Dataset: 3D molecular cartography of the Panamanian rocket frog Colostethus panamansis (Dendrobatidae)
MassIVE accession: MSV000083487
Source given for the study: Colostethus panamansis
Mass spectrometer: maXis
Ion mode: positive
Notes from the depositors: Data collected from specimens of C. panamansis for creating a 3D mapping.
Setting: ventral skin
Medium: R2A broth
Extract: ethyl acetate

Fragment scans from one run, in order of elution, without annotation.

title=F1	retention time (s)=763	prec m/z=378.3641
ProductMz;Intensity
102.046;14
105.031;21
112.073;13
121.101;20
125.099;14
126.093;13
137.067;16
167.110;16
171.014;15
171.141;13
180.102;18
182.120;17
184.036;15
194.089;15
203.096;18
206.090;20
223.102;14
225.173;16
234.114;43
234.158;16
236.128;26
239.121;14
251.101;15
263.141;57
279.170;38
290.971;14
291.172;100
293.107;13
304.191;13
307.110;36
313.215;22
316.105;18
336.228;90
340.353;21
376.208;14
376.319;93

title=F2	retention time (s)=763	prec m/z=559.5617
ProductMz;Intensity
112.079;8
120.085;8
131.085;7
137.060;7
164.026;6
170.126;6
197.082;17
198.999;7
207.109;8
208.111;5
211.192;9
225.153;7
226.144;7
230.186;7
237.115;6
237.230;8
262.102;7
266.249;10
285.956;10
295.086;6
301.168;6
305.224;6
308.294;100
325.324;78
326.328;13
333.037;7
369.181;7
378.320;7
383.164;7
473.317;8
499.443;10
512.251;7
514.262;8
520.303;7
557.392;9
557.498;18

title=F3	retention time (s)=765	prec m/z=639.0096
ProductMz;Intensity
117.090;66
132.987;34
144.988;26
157.117;35
158.127;26
166.055;26
173.083;32
175.130;100
179.142;26
191.131;28
196.858;26
206.052;26
233.174;55
254.989;43
291.143;32
297.126;29
313.203;41
325.161;44
327.137;26
327.328;27
342.169;26
349.261;45
357.161;26
389.253;37
438.148;27
463.369;26
465.338;27
520.120;28
546.678;30
552.421;30
577.318;31
583.518;51
584.529;36
601.534;29
603.093;29
637.400;56

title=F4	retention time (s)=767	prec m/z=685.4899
ProductMz;Intensity
103.128;29
138.103;32
188.052;39
196.027;29
210.144;28
219.062;30
222.081;43
223.024;34
237.118;52
243.021;28
267.114;27
273.006;27
273.146;28
285.006;49
299.288;33
315.116;33
327.138;28
343.154;28
345.249;28
345.316;30
359.024;27
385.114;28
393.188;29
397.217;27
431.203;28
440.199;39
466.364;29
497.273;45
553.322;50
591.300;47
607.387;28
609.411;100
653.284;35
665.451;54
683.295;45
683.456;41

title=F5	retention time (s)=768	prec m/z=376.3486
ProductMz;Intensity
98.066;53
101.064;43
123.041;45
135.120;37
149.059;100
153.047;37
177.107;56
178.081;37
184.092;32
190.108;33
210.163;31
219.208;53
221.126;31
225.965;33
237.151;32
241.088;35
249.153;34
265.146;31
273.061;36
295.200;38
315.101;33
315.185;49
329.204;28
336.245;32
374.362;33

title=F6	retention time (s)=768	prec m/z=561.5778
ProductMz;Intensity
111.119;2
121.101;4
145.079;2
174.975;2
237.219;2
282.288;6
307.316;3
308.229;2
308.295;100
309.299;23
310.307;3
325.321;100
326.326;20
327.328;5
376.326;3
546.589;2
559.354;3
559.428;5
559.517;65

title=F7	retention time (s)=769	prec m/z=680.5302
ProductMz;Intensity
111.115;6
245.139;6
251.186;6
253.096;6
311.113;5
324.188;8
325.074;7
325.115;10
325.164;6
328.146;6
363.170;9
366.201;5
376.321;13
439.208;20
440.204;8
462.167;6
495.267;96
496.268;26
497.284;8
531.188;6
549.234;6
551.329;100
552.332;36
553.331;11
591.277;8
607.390;99
608.392;29
609.393;15
663.455;56
664.456;21
665.454;10
677.415;9
677.465;18
678.291;8
678.432;6
678.488;7

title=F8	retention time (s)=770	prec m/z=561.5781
ProductMz;Intensity
128.108;2
135.116;2
266.243;3
307.307;2
308.295;100
308.339;3
309.299;27
325.322;77
326.326;26
559.417;6
559.518;35

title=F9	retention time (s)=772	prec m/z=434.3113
ProductMz;Intensity
124.090;6
137.064;8
139.075;6
144.098;6
149.037;5
182.126;7
185.087;5
208.100;7
220.071;5
225.122;7
232.019;6
234.107;6
247.011;7
253.069;6
285.144;5
293.977;6
295.263;5
297.226;5
346.151;5
357.300;7
375.169;6
376.322;100
377.319;28
378.331;9
387.188;11
389.193;10
431.254;5
432.255;21

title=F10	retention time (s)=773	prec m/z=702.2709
ProductMz;Intensity
149.047;4
167.054;23
223.064;47
224.062;10
225.044;28
227.037;7
239.093;5
266.995;5
281.051;13
282.057;4
285.010;30
286.014;7
287.009;5
297.085;8
299.062;65
300.066;13
301.065;8
303.017;6
304.016;4
341.022;13
342.015;4
355.069;100
356.071;34
357.069;21
358.071;7
359.031;52
360.031;16
361.025;12
371.102;20
372.096;5
373.080;12
375.075;4
429.085;26
430.085;10
431.088;6
445.132;5

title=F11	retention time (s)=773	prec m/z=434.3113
ProductMz;Intensity
111.082;8
118.970;5
137.071;7
144.027;4
164.105;5
193.138;5
202.058;5
210.048;6
212.020;4
221.160;5
222.144;8
225.079;5
235.129;4
248.094;4
249.167;4
250.161;5
252.968;4
254.962;5
269.121;6
316.164;4
317.140;4
337.122;4
344.152;5
353.095;4
375.206;6
376.318;100
377.321;11
378.331;4
379.173;5
387.191;6
389.181;5
390.198;9
390.243;5
391.109;4
391.206;4
432.242;6

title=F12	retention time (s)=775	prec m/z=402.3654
ProductMz;Intensity
138.063;100
149.105;74
175.041;72
186.094;95
189.082;71
218.074;83
228.163;84
229.057;68
232.098;97
280.086;86
281.049;74
305.175;71
323.242;93
369.293;78
387.059;72
399.310;98
399.975;68
400.311;75

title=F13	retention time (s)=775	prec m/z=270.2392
ProductMz;Intensity
98.061;20
103.124;8
126.092;19
139.075;5
139.096;6
140.108;18
144.044;4
150.091;20
167.069;5
167.119;24
168.102;50
169.081;21
169.109;15
176.069;6
179.128;9
195.135;4
207.148;25
208.161;4
210.111;4
211.108;6
224.126;5
225.109;5
225.160;100
226.142;38
226.197;7
228.119;6
229.115;4
237.109;5
251.012;4

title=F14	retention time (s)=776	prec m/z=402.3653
ProductMz;Intensity
121.090;70
123.043;60
137.054;47
145.095;46
158.084;57
163.152;45
176.065;48
187.028;48
196.100;48
203.039;41
213.171;62
230.974;46
236.063;48
239.149;45
261.120;43
261.159;62
267.137;41
271.110;51
281.173;41
287.108;41
291.238;53
299.235;51
324.230;43
328.237;100
343.148;50
361.208;54
365.164;42
375.238;52
387.216;48
400.138;41
400.387;76

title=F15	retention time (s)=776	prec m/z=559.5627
ProductMz;Intensity
96.920;3
107.084;3
109.098;3
137.140;2
166.134;3
197.070;4
206.087;3
209.164;3
211.045;3
211.095;3
221.257;3
228.035;3
237.114;3
241.104;4
253.101;4
273.006;2
280.132;2
281.105;3
295.153;4
297.117;3
307.860;3
308.297;100
309.130;3
309.184;2
309.297;15
325.322;99
326.326;17
327.186;3
355.074;3
355.107;2
368.271;3
377.069;3
430.198;3
501.404;3
515.315;3
557.500;24

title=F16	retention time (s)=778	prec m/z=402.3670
ProductMz;Intensity
125.097;80
132.986;59
153.091;70
154.083;82
158.028;56
159.074;67
160.982;60
165.122;53
197.086;59
200.076;55
207.990;54
224.140;67
224.978;53
264.064;56
266.141;62
278.004;53
279.184;65
289.194;84
293.044;61
294.053;59
316.995;54
322.215;55
329.161;53
342.135;59
344.106;53
345.087;56
354.221;57
358.201;51
384.174;65
385.197;62
400.239;50
400.302;100

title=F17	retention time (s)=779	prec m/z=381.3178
ProductMz;Intensity
107.087;8
112.076;23
123.082;7
126.088;7
129.102;6
157.151;6
164.111;6
168.099;7
179.132;6
180.098;10
182.125;6
187.227;6
189.172;6
194.085;7
206.123;17
209.072;15
225.157;8
234.111;56
235.117;13
236.128;16
251.127;10
259.164;8
263.136;7
264.147;8
265.159;11
267.124;6
273.170;7
279.173;22
291.171;71
292.178;7
293.184;14
308.193;6
308.237;10
314.220;7
336.227;100
337.237;11

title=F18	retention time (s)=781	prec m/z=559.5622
ProductMz;Intensity
95.086;4
110.106;4
125.097;4
132.975;4
135.094;4
178.113;4
179.075;4
215.119;6
228.105;4
236.099;4
264.164;4
266.258;4
268.095;4
273.015;5
297.140;4
301.116;4
307.302;10
308.296;100
309.172;4
309.288;6
323.168;4
325.321;66
326.332;9
333.032;7
349.087;4
352.020;4
355.137;4
382.287;4
399.287;4
403.273;7
445.091;5
470.179;4
478.008;4
507.161;4
515.368;4
557.486;14

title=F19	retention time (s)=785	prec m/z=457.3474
ProductMz;Intensity
137.099;69
140.960;48
164.995;52
169.086;43
178.014;31
182.085;35
215.148;38
219.093;38
231.089;48
235.056;38
252.025;70
253.119;44
290.008;35
325.157;45
327.089;43
332.987;34
335.224;32
358.208;49
383.219;38
387.123;34
391.236;35
396.236;46
399.283;100
413.240;31
416.211;34
421.122;34
455.437;48

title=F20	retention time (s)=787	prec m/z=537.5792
ProductMz;Intensity
95.087;4
99.041;4
105.071;3
111.045;4
112.083;3
123.085;3
136.089;3
149.131;3
159.040;4
162.996;3
181.083;3
228.084;3
241.115;3
253.149;4
265.030;3
267.118;3
269.935;3
272.132;3
277.141;4
281.292;13
282.146;3
282.278;100
283.281;14
285.179;3
299.309;32
300.302;5
316.008;3
408.226;3
419.366;3
420.160;3
439.144;3
442.202;3
461.285;4
485.324;3
535.343;3
535.439;3

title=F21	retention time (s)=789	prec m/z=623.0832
ProductMz;Intensity
125.988;8
137.060;6
266.935;6
269.933;9
279.153;6
287.947;6
289.939;9
291.940;7
292.932;9
293.089;6
294.950;7
331.952;28
333.941;10
353.942;6
354.942;6
373.960;12
391.980;8
393.967;31
411.996;10
413.974;10
415.134;7
415.974;23
455.982;23
457.979;8
475.999;25
477.994;39
478.976;9
479.257;6
540.002;100
541.002;13
541.186;6
542.015;6
558.010;32
559.041;11
621.364;9
621.431;15

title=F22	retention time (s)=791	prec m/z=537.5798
ProductMz;Intensity
99.118;4
104.992;5
131.008;4
175.087;4
181.035;4
209.081;4
211.099;6
213.159;4
219.107;5
221.087;4
234.021;6
235.164;4
251.129;4
254.004;4
254.252;5
259.168;6
279.128;7
281.294;16
282.280;100
283.280;30
284.035;6
284.291;5
299.306;9
300.314;8
307.150;7
331.219;4
357.200;6
403.256;4
421.135;4
479.237;4
480.050;4
485.307;7
488.207;4
507.205;4
535.328;5
535.377;6

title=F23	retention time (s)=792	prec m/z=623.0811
ProductMz;Intensity
183.954;6
208.969;6
226.976;8
245.936;11
247.935;5
247.995;5
248.982;5
260.103;5
269.935;11
287.950;7
292.917;6
311.946;9
331.951;14
343.116;5
349.967;16
351.964;10
352.941;5
353.946;7
354.943;5
371.957;6
391.987;5
393.972;23
411.977;6
413.978;11
414.983;8
415.972;9
455.994;18
457.986;9
475.996;13
477.990;30
539.049;5
540.007;100
541.003;7
558.019;39
559.033;8
621.407;9

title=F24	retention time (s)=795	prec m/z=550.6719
ProductMz;Intensity
113.057;73
123.041;69
131.009;68
143.153;63
146.108;68
176.036;87
209.085;51
212.170;56
228.970;62
234.014;59
235.174;99
251.098;60
253.105;54
261.037;63
274.945;57
285.131;52
287.104;63
292.062;59
294.155;53
295.266;56
296.037;64
298.348;64
305.102;56
308.327;70
309.069;69
309.134;75
315.042;53
327.056;70
343.122;100
352.124;89
362.175;62
364.063;73
375.163;59
387.154;59
511.402;83
547.458;61

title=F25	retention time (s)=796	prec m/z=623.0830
ProductMz;Intensity
174.005;6
199.099;6
227.956;6
269.937;8
291.946;8
309.953;9
310.304;11
310.937;6
311.949;8
313.038;7
325.167;6
331.968;10
333.952;11
339.346;9
347.202;9
351.959;6
353.950;15
373.970;7
391.412;7
393.974;9
396.963;7
415.977;19
416.953;8
435.218;6
455.984;24
457.991;12
476.002;20
477.992;41
494.001;6
539.903;7
540.006;100
541.013;13
558.028;24
603.037;6
619.381;10
621.338;7

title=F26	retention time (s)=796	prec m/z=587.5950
ProductMz;Intensity
95.080;38
99.078;38
137.091;52
146.061;38
156.948;41
165.084;38
174.090;41
177.046;43
195.053;43
227.107;46
238.064;42
261.110;61
281.085;39
283.148;48
283.295;45
286.065;100
311.056;55
311.243;45
314.995;46
315.120;40
320.104;83
356.171;48
372.154;50
375.161;38
473.056;39
489.024;41
499.440;48
535.891;45
541.426;38
543.245;41
584.272;45
584.516;79
584.883;46
585.279;52
585.486;48
585.530;98

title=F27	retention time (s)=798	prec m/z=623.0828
ProductMz;Intensity
148.960;8
167.998;9
203.973;7
216.990;6
245.942;9
277.060;7
289.939;9
309.946;7
311.950;8
329.954;7
331.949;16
333.964;9
334.934;8
336.960;9
337.164;7
352.947;7
353.962;12
355.001;11
384.013;7
393.976;31
413.978;15
415.966;7
455.997;14
456.983;9
457.998;11
475.982;23
477.989;41
479.247;7
540.010;100
541.016;20
558.016;26
558.993;7
562.311;6
602.009;6
619.424;6
620.392;8

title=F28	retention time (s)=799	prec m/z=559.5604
ProductMz;Intensity
97.103;94
136.080;36
161.104;46
164.152;45
190.083;37
218.056;41
222.174;37
229.047;57
238.077;39
242.094;37
243.028;48
245.003;44
259.115;65
262.042;41
266.103;47
269.139;40
285.183;86
293.187;40
299.069;58
299.125;36
308.298;100
320.131;47
325.022;39
325.323;69
331.182;52
334.079;51
343.224;38
447.350;37
457.192;36
472.171;38
501.384;46
503.404;68
517.263;57
556.465;45
557.356;43
557.399;62

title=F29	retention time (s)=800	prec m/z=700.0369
ProductMz;Intensity
115.071;36
117.093;46
144.062;43
175.132;52
186.127;51
219.064;36
234.021;100
240.152;45
241.985;33
279.153;37
281.072;33
289.990;35
310.194;52
311.289;37
312.298;45
313.041;38
331.029;38
331.216;38
348.113;39
351.092;33
353.188;33
355.069;51
355.096;70
355.167;33
367.176;33
392.099;36
429.092;62
447.293;43
455.130;43
493.217;34
494.979;43
585.450;33
621.428;43
697.342;54
697.435;35
697.985;47

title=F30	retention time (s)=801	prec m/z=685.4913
ProductMz;Intensity
114.033;58
123.042;64
131.008;100
132.989;87
140.062;65
148.963;60
153.165;75
171.132;57
173.084;61
213.035;59
221.002;68
227.206;74
252.002;70
253.101;76
267.162;83
284.052;59
289.105;53
300.069;53
301.129;74
305.006;90
325.162;63
336.119;76
339.202;73
349.257;70
359.027;70
363.179;62
365.148;59
433.122;53
467.420;58
493.183;60
496.249;59
516.452;68
539.163;70
615.539;62
640.321;62
683.876;58

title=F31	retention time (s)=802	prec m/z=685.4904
ProductMz;Intensity
123.044;58
131.033;51
147.079;70
153.098;48
163.079;56
167.060;52
197.114;56
225.052;74
234.016;100
235.021;48
237.068;58
243.068;56
251.044;48
252.031;44
259.100;54
300.073;49
330.031;44
337.097;54
339.140;68
341.033;71
385.137;57
389.254;44
414.134;52
459.042;44
496.272;84
527.227;45
553.332;71
559.379;56
559.526;59
591.256;47
624.512;47
628.391;53
667.352;53
682.280;44
682.513;58
683.662;68

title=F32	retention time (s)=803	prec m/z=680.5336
ProductMz;Intensity
123.037;7
137.060;6
167.056;8
169.058;6
173.075;11
227.140;6
234.013;9
237.018;7
251.000;6
269.049;6
287.151;6
352.179;6
373.177;6
383.133;12
417.234;6
439.184;7
440.206;11
449.322;6
495.265;81
496.281;29
496.426;7
496.517;6
497.253;9
497.274;10
551.332;100
552.335;39
554.335;8
561.191;7
591.281;12
607.389;61
608.399;29
608.479;6
663.454;51
664.468;21
665.443;10
677.432;8

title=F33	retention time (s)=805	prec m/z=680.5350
ProductMz;Intensity
131.010;5
137.108;4
179.059;4
217.108;3
251.050;4
273.088;4
287.151;5
302.072;3
304.025;3
306.982;4
311.296;3
372.026;3
410.179;3
414.110;3
439.200;23
495.180;4
495.268;88
496.270;34
497.274;10
510.231;3
513.285;3
551.330;100
552.330;16
553.333;6
591.279;6
607.392;71
608.402;46
609.388;7
663.458;31
664.457;24
665.440;5
665.478;4
677.201;3
677.300;3
677.499;4
678.445;3

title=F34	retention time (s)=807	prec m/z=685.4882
ProductMz;Intensity
191.026;25
205.129;26
423.121;28
440.201;35
496.265;68
497.274;45
551.331;43
552.328;100
553.338;30
609.408;53
665.475;36

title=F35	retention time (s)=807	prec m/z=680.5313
ProductMz;Intensity
174.024;2
217.984;2
247.209;2
249.031;2
363.168;4
383.146;6
439.207;12
440.203;6
441.216;2
472.050;2
495.267;100
495.398;3
496.267;29
497.270;8
497.355;2
551.328;92
552.330;26
553.328;5
607.392;65
608.394;20
609.399;14
661.947;2
663.456;47
664.451;14
665.461;2
677.404;2
678.525;2

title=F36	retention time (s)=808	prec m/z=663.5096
ProductMz;Intensity
117.094;6
132.987;4
173.017;5
177.127;4
185.118;5
197.077;4
211.092;6
211.996;4
221.081;5
240.006;5
275.116;5
295.153;4
340.072;5
363.171;5
370.142;5
376.237;5
383.140;11
400.114;4
422.965;4
425.064;4
439.203;27
440.203;18
480.180;4
487.569;5
495.264;100
496.266;10
497.272;7
541.512;4
551.332;40
552.344;15
553.331;15
554.339;4
607.390;24
608.373;8
631.310;6
661.493;8

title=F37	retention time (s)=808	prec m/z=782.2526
ProductMz;Intensity
124.091;18
167.057;25
169.052;14
223.066;47
224.064;35
225.047;36
227.053;13
285.011;27
286.002;19
287.008;34
299.067;31
300.061;31
301.070;21
302.065;18
305.018;25
341.013;22
343.023;25
355.072;64
356.069;77
357.068;100
358.070;58
359.028;43
359.063;25
360.028;18
361.024;29
361.059;23
371.108;33
372.101;21
373.097;46
374.085;20
429.113;15
431.080;29
432.092;14
435.891;25
503.108;14
669.508;14

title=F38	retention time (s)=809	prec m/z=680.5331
ProductMz;Intensity
175.139;3
179.077;2
184.148;2
269.002;2
273.703;2
285.000;3
355.169;3
360.226;2
423.132;2
439.199;21
440.211;12
478.055;2
495.270;99
495.376;3
496.267;26
497.273;7
550.976;2
551.269;3
551.330;100
552.333;45
553.337;7
567.074;2
607.393;73
608.397;36
609.404;8
623.402;2
625.498;2
663.454;44
664.460;16
665.455;5
677.417;2
678.462;3

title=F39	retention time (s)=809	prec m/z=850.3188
ProductMz;Intensity
167.051;16
207.033;8
223.061;32
225.039;12
266.993;9
281.050;10
286.006;8
287.015;10
291.155;7
297.083;17
299.063;50
300.062;7
324.269;8
341.037;8
355.069;100
356.070;60
357.069;17
359.028;54
360.036;21
361.024;9
362.035;10
371.101;60
372.103;15
373.087;24
374.104;13
376.087;8
376.329;9
405.305;7
415.032;15
419.143;7
429.081;34
430.096;16
431.101;14
433.093;8
762.547;9
795.347;9

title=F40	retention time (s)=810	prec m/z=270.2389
ProductMz;Intensity
98.056;6
99.058;6
112.078;8
122.099;4
123.105;4
124.082;3
126.095;5
140.106;16
141.091;4
151.072;4
167.120;30
168.071;4
168.102;41
169.086;10
169.117;5
177.122;4
179.112;6
180.139;7
183.108;3
197.123;3
207.150;28
209.154;4
213.157;3
215.071;3
224.129;8
225.161;100
226.144;21
227.120;3
227.151;3
230.131;4
253.113;4
